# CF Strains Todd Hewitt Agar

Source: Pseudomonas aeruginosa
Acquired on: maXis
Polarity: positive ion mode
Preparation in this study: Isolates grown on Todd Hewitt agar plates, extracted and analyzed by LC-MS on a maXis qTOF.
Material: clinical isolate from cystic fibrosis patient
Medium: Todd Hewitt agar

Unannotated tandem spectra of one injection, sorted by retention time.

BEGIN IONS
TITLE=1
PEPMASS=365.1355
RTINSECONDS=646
162.051 73
198.014 77
222.117 98
284.283 95
305.166 81
322.352 83
324.311 86
324.357 100
331.279 84
350.338 59
363.159 81
363.296 58
363.334 97
365.136 72
END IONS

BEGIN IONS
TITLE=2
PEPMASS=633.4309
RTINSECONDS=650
169.077 10
212.092 11
342.734 9
409.179 12
411.336 10
467.203 21
475.327 9
515.404 9
521.305 31
577.419 9
587.340 10
630.448 10
631.397 35
633.433 100
END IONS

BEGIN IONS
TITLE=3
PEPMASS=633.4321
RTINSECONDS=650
136.875 10
176.067 10
301.182 10
373.161 12
405.222 11
409.183 24
469.669 10
521.307 27
522.305 14
523.320 13
594.433 10
631.398 31
631.556 11
633.430 100
END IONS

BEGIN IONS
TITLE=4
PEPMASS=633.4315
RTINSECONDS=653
180.091 7
200.869 12
248.214 7
295.260 7
323.205 8
409.181 7
521.304 42
522.299 12
523.319 17
577.361 8
579.395 7
631.386 8
631.416 10
633.429 100
END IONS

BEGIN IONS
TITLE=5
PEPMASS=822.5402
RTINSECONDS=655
202.097 23
233.178 22
251.161 29
283.115 37
370.998 24
468.284 24
475.378 25
761.515 29
763.486 25
818.570 22
819.517 36
819.578 44
820.550 55
822.546 100
END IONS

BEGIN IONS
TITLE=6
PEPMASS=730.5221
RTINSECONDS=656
69.891 11
147.083 11
157.122 30
206.142 11
215.221 11
235.158 12
686.432 12
686.445 15
727.454 36
727.974 14
728.468 26
728.503 20
728.975 21
730.518 100
END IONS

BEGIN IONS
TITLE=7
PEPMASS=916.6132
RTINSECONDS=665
87.041 13
115.092 15
162.998 14
187.094 13
222.126 12
227.197 17
314.173 11
381.152 13
549.001 11
614.194 14
874.588 11
913.650 11
914.669 14
916.612 100
END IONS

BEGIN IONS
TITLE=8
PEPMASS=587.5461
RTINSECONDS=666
157.084 12
209.108 12
226.955 14
258.114 11
288.184 12
294.898 12
311.270 11
380.248 15
384.957 13
450.761 14
565.377 16
584.390 15
584.885 18
587.544 100
END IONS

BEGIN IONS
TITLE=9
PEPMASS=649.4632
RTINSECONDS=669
211.059 13
212.060 8
213.074 18
229.072 15
245.118 9
431.341 9
523.741 9
535.322 14
536.323 10
537.339 17
538.371 9
589.440 13
647.446 86
649.464 100
END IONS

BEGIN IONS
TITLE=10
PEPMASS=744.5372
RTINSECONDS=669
186.129 16
200.124 9
244.893 12
253.105 10
309.155 9
380.260 9
387.262 8
404.978 9
475.294 8
595.360 8
632.419 9
699.406 9
742.520 37
744.536 100
END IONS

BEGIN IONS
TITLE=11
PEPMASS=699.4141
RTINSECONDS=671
87.044 9
115.080 10
139.071 8
145.087 9
157.107 9
186.125 9
208.899 9
226.970 13
245.853 9
313.020 9
388.986 9
511.265 9
554.381 9
699.414 100
END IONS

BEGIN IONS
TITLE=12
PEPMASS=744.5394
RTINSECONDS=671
59.055 7
105.073 9
193.053 8
251.090 8
284.911 8
373.204 8
615.491 9
630.398 12
632.407 15
633.422 7
635.624 8
742.525 34
742.596 8
744.540 100
END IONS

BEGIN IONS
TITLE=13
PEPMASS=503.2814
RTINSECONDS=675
168.070 14
184.887 16
193.152 15
233.036 15
261.064 14
266.293 14
346.324 13
368.991 14
440.973 16
451.382 14
457.272 28
465.324 14
501.420 19
503.284 100
END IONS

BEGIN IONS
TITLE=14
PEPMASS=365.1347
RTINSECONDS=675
92.933 75
93.070 80
111.082 100
145.098 68
158.967 89
162.993 75
262.895 85
278.140 62
294.284 63
311.344 94
324.325 60
349.944 60
363.122 66
363.187 54
END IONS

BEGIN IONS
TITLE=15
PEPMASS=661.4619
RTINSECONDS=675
130.169 17
135.007 18
191.138 17
313.061 16
405.230 17
428.197 15
477.324 24
549.334 26
590.483 19
618.979 18
632.669 17
652.828 16
659.443 16
661.464 100
END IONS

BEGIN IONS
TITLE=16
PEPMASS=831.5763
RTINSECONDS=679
175.137 25
243.169 28
268.953 25
297.090 24
379.178 26
400.259 24
478.338 27
479.317 24
691.770 24
749.690 26
763.496 30
827.588 28
828.562 67
831.571 100
END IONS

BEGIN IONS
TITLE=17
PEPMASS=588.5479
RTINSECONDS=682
184.888 22
200.127 32
216.926 33
276.948 23
308.799 23
351.046 22
372.171 29
384.054 23
385.137 22
440.652 22
461.068 36
548.974 23
586.528 33
588.549 100
END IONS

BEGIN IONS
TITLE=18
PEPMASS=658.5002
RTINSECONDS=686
225.077 12
352.253 5
432.237 17
434.245 5
477.319 5
544.363 34
545.365 8
546.376 16
547.387 8
549.337 5
601.442 6
656.485 84
656.589 7
658.501 100
END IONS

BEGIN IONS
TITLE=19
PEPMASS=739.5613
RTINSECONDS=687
164.003 48
226.950 37
251.122 27
290.138 33
308.147 82
391.291 46
575.429 100
597.468 29
630.390 32
684.513 33
735.444 27
736.463 28
737.520 31
739.555 94
END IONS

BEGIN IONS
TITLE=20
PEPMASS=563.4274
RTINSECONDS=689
176.059 12
194.239 14
203.056 17
282.283 33
305.218 13
310.314 20
311.319 13
339.177 20
409.170 15
463.285 12
561.324 100
561.484 16
561.522 13
563.425 78
END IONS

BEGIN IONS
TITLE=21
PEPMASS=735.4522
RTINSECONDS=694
96.949 17
123.045 17
124.084 16
192.043 18
206.893 16
318.942 18
343.942 16
391.278 16
520.289 16
575.427 18
607.381 27
733.550 23
733.587 18
735.448 100
END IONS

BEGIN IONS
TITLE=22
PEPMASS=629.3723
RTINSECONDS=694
99.078 8
117.088 8
137.122 8
140.071 7
160.121 8
175.040 10
200.963 9
313.167 8
330.932 8
371.336 8
615.936 9
627.452 13
627.565 8
629.372 100
END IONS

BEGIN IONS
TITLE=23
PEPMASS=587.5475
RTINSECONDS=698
47.038 14
109.107 12
139.089 13
140.976 11
162.991 12
164.026 11
216.930 25
217.142 13
218.941 12
282.146 12
366.194 13
585.468 14
585.531 15
587.547 100
END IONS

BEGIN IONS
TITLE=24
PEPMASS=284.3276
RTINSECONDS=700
80.952 36
82.946 34
90.974 40
103.866 34
146.063 42
175.066 100
176.076 42
177.990 31
186.053 78
187.065 49
188.073 32
202.041 36
202.087 52
284.327 69
END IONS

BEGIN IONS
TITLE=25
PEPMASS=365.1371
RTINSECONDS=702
47.915 38
90.978 49
128.949 42
158.961 38
161.020 42
163.052 38
172.039 43
174.008 38
183.192 100
324.326 37
329.079 38
347.165 44
349.320 63
365.138 36
END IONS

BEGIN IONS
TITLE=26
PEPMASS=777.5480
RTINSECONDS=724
131.050 18
164.925 21
203.067 17
226.943 18
252.157 19
265.075 19
285.092 28
409.266 19
455.254 20
471.351 21
493.261 19
507.316 19
775.534 32
777.549 100
END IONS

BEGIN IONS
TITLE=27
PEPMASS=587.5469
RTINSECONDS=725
107.970 12
151.154 15
158.963 21
226.961 11
295.230 12
301.013 12
323.159 12
362.191 11
380.241 13
428.094 12
543.385 12
554.901 13
585.534 14
587.547 100
END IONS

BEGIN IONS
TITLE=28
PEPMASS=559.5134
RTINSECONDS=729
123.118 25
148.943 24
168.047 26
175.030 24
217.039 22
289.165 24
336.977 23
357.143 30
515.314 29
516.318 25
534.226 24
557.452 52
557.500 41
559.517 100
END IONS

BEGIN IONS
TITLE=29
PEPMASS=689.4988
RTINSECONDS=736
166.089 7
203.121 10
230.980 8
235.915 8
247.095 7
358.030 8
417.171 9
510.987 8
577.365 10
681.276 8
685.433 11
686.440 11
686.970 7
689.493 100
END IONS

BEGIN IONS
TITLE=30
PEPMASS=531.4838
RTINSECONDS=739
157.084 11
158.964 14
195.038 13
226.956 10
232.978 11
280.275 11
280.985 12
283.265 11
349.147 11
381.261 12
431.192 10
472.301 10
490.484 10
531.483 100
END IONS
